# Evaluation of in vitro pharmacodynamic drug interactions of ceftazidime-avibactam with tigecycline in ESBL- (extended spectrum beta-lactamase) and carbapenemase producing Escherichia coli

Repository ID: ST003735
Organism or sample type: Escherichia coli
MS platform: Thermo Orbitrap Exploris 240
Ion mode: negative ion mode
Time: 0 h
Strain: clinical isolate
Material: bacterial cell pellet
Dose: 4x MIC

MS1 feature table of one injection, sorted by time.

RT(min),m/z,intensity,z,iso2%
1.32,147.0678,1.1e6,1,-
1.32,136.0518,5.8e5,-,-
1.32,161.0835,5.1e5,-,-
1.32,173.0835,5.1e5,-,-
1.32,105.0460,4.9e5,-,-
1.32,107.0381,4.7e5,-,-
1.32,188.0944,3.9e5,-,-
1.32,150.0675,3.8e5,-,-
1.32,138.0675,3.8e5,-,-
1.32,144.0569,3.6e5,-,-
1.32,96.0568,3.5e5,-,-
1.32,106.0264,3.1e5,-,-
1.32,134.0726,3.1e5,-,-
1.32,227.1053,2.8e5,-,-
1.32,80.0255,2.0e5,-,-
1.32,156.0569,1.8e5,-,-
1.32,142.0413,1.7e5,-,-
1.32,117.0207,1.4e5,-,-
1.32,193.0233,1.3e5,-,-
1.32,133.0409,1.3e5,-,-
1.32,178.0624,1.3e5,-,-
1.32,164.0832,1.0e5,-,-
1.32,314.9282,1.0e5,-,-
1.32,119.0616,9.3e4,-,-
1.32,180.0781,8.4e4,-,-
1.33,186.0787,1.3e6,-,-
1.33,171.0679,1.2e6,-,-
1.33,159.0679,9.9e5,1,-
1.33,213.0897,8.2e5,-,-
1.33,198.0787,7.5e5,-,-
1.33,225.0896,6.9e5,1,-
1.33,205.0733,4.3e5,-,-
1.33,175.0628,4.3e5,-,-
1.33,210.0788,3.9e5,-,-
1.33,237.0897,3.6e5,-,-
1.33,177.0784,3.6e5,-,-
1.33,212.0944,3.3e5,-,-
1.33,189.0784,2.9e5,-,-
1.33,202.0737,2.8e5,-,-
1.33,183.0678,2.7e5,-,-
1.33,169.0522,2.7e5,-,-
1.33,204.0892,2.6e5,-,-
1.33,187.0628,2.6e5,-,-
1.33,216.0893,2.5e5,-,-
1.33,190.0737,2.5e5,-,-
1.33,130.9444,2.4e5,-,-
1.33,162.0676,2.3e5,-,-
1.33,214.0737,2.1e5,-,-
1.33,229.0845,2.1e5,-,-
1.33,228.0893,1.9e5,-,-
1.33,224.0944,1.8e5,-,-
1.33,160.0519,1.8e5,-,-
1.33,243.1001,1.8e5,-,-
1.33,203.0941,1.5e5,-,-
1.33,255.1003,1.5e5,-,-
1.33,249.0896,1.1e5,-,-
1.33,176.0945,1.1e5,-,-
1.33,257.1159,1.0e5,-,-
1.33,170.0726,1.0e5,-,-
1.33,197.0835,9.9e4,-,-
1.33,166.0624,8.6e4,-,-
1.35,155.0020,2.2e6,-,-
1.35,114.9364,3.9e5,-,-
1.35,98.0249,2.8e5,-,-
1.35,166.0545,2.7e5,-,-
1.35,185.1549,2.6e5,-,-
1.35,81.0459,1.4e5,-,-
1.35,257.9608,1.2e5,-,-
1.35,341.1963,1.1e5,-,-
1.35,182.9888,9.2e4,-,-
1.35,221.1046,7.9e4,-,-
1.36,265.1481,7.8e5,1,-
1.36,221.0310,1.3e5,-,-
1.36,715.0037,1.0e5,-,-
1.37,94.9807,4.7e5,-,-
1.37,721.4946,2.8e5,-,-
1.37,86.0248,1.9e5,-,-
1.37,75.0088,1.7e5,-,-
1.37,700.9883,1.7e5,-,-
1.37,156.9988,1.2e5,-,-
1.37,293.8914,8.6e4,-,-
1.37,771.4981,8.4e4,-,-
1.37,242.2210,8.1e4,-,-
1.38,179.0384,4.7e5,-,-
1.38,351.2214,2.2e5,-,-
1.38,225.1110,1.7e5,-,-
1.38,337.2059,1.1e5,-,-
1.38,112.0166,1.1e5,-,-
1.38,327.1912,8.0e4,-,-
1.39,297.1532,1.9e6,1,5
1.39,245.0294,1.4e5,-,-
1.39,156.0015,1.3e5,-,-
1.39,239.0959,1.2e5,-,-
1.40,61.0182,1.7e6,-,-
1.40,252.1006,5.9e5,-,-
1.40,161.0835,4.8e5,-,-
1.40,239.1053,4.4e5,-,-
1.40,174.0787,4.1e5,-,-
1.40,227.1054,4.1e5,-,-
1.40,266.1162,3.7e5,-,-
1.40,185.0834,3.0e5,-,-
1.40,201.0897,2.8e5,-,-
1.40,251.1054,2.4e5,-,-
1.40,264.1004,2.4e5,-,-
1.40,240.1005,2.1e5,-,-
1.40,191.0941,1.8e5,-,-
1.40,215.1052,1.8e5,-,-
1.40,155.1080,1.7e5,-,-
1.40,230.1050,1.7e5,-,-
1.40,673.4631,1.6e5,-,-
1.40,241.0845,1.6e5,-,-
1.40,228.1005,1.6e5,-,-
1.40,280.1318,1.5e5,-,-
1.40,268.1319,1.4e5,-,-
1.40,250.0848,1.4e5,-,-
1.40,214.1101,1.3e5,-,-
1.40,172.0712,1.3e5,-,-
1.40,218.1050,1.1e5,-,-
1.40,269.1159,9.6e4,-,-
1.40,253.0845,9.0e4,-,-
1.40,217.0846,8.9e4,-,-
1.40,176.0831,8.4e4,-,-
1.40,119.0490,7.9e4,-,-
1.41,92.0255,2.0e6,-,-
1.41,133.0521,1.9e6,1,-
1.41,131.0365,1.9e6,-,-
1.41,91.0303,1.9e6,1,-
1.41,109.0408,1.6e6,-,-
1.41,132.0569,1.2e6,1,13
1.41,163.0628,1.2e6,1,-
1.41,120.0569,1.2e6,-,-
1.41,124.0518,1.1e6,-,-
1.41,67.0302,1.1e6,-,-
1.41,147.0678,1.1e6,-,-
1.41,118.0412,1.1e6,-,-
1.41,68.0143,9.2e5,-,-
1.41,65.9986,8.5e5,-,-
1.41,82.0412,8.0e5,-,-
1.41,122.0362,6.9e5,-,-
1.41,104.0256,5.7e5,-,-
1.41,134.0362,5.6e5,-,-
1.41,82.0299,5.3e5,-,-
1.41,136.0518,5.2e5,-,-
1.41,184.0631,4.4e5,-,-
1.41,148.0518,4.4e5,-,-
1.41,123.0566,4.2e5,-,-
1.41,105.0460,4.1e5,-,-
1.41,134.0600,4.0e5,-,-
1.41,110.0361,3.9e5,-,-
1.41,96.0568,3.8e5,-,-
1.41,138.0675,3.8e5,-,-
1.41,95.0252,3.8e5,-,-
1.41,150.0675,3.8e5,-,-
1.41,211.0740,3.7e5,-,-
1.41,144.0569,3.2e5,-,-
1.41,84.0285,3.0e5,-,-
1.41,162.0787,2.6e5,-,-
1.41,199.0740,2.6e5,-,-
1.41,117.0208,2.6e5,-,-
1.41,161.0471,2.5e5,-,-
1.41,119.0365,2.3e5,-,-
1.41,147.0315,2.3e5,-,-
1.41,89.0146,2.1e5,-,-
1.41,187.0740,2.1e5,-,-
1.41,164.0468,2.1e5,-,-
1.41,121.0283,2.0e5,-,-
1.41,165.0784,2.0e5,-,-
1.41,146.0362,1.9e5,-,-
1.41,121.0409,1.7e5,-,-
1.41,305.1270,1.7e5,-,-
1.41,200.0580,1.4e5,-,-
1.41,241.1208,1.4e5,-,-
1.41,254.1161,1.4e5,-,-
1.41,115.0514,1.3e5,-,-
1.41,315.2544,1.3e5,-,-
1.41,253.1209,1.3e5,-,-
1.41,176.0580,1.2e5,-,-
1.41,93.0459,1.1e5,-,-
1.41,84.0204,1.1e5,-,-
1.41,222.0788,1.1e5,-,-
1.41,291.1115,1.1e5,-,-
1.41,189.0897,1.0e5,-,-
1.41,64.0193,1.0e5,-,-
1.41,187.0987,9.9e4,-,-
1.41,158.0362,9.8e4,-,-
1.41,203.0941,9.8e4,-,-
1.41,268.0956,9.0e4,-,-
1.41,215.0690,8.8e4,-,-
1.41,267.1004,8.8e4,-,-
1.41,137.0471,8.7e4,-,-
1.41,151.0515,8.3e4,-,-
1.41,179.0577,8.1e4,-,-
1.42,263.1290,2.3e5,-,-
1.42,305.2159,1.6e5,-,-
1.42,64.0068,1.6e5,-,-
1.42,169.1237,1.6e5,-,-
1.42,323.1689,1.3e5,-,-
1.42,299.2595,1.2e5,-,-
1.42,284.9693,1.0e5,-,-
1.43,155.0020,2.1e6,1,-
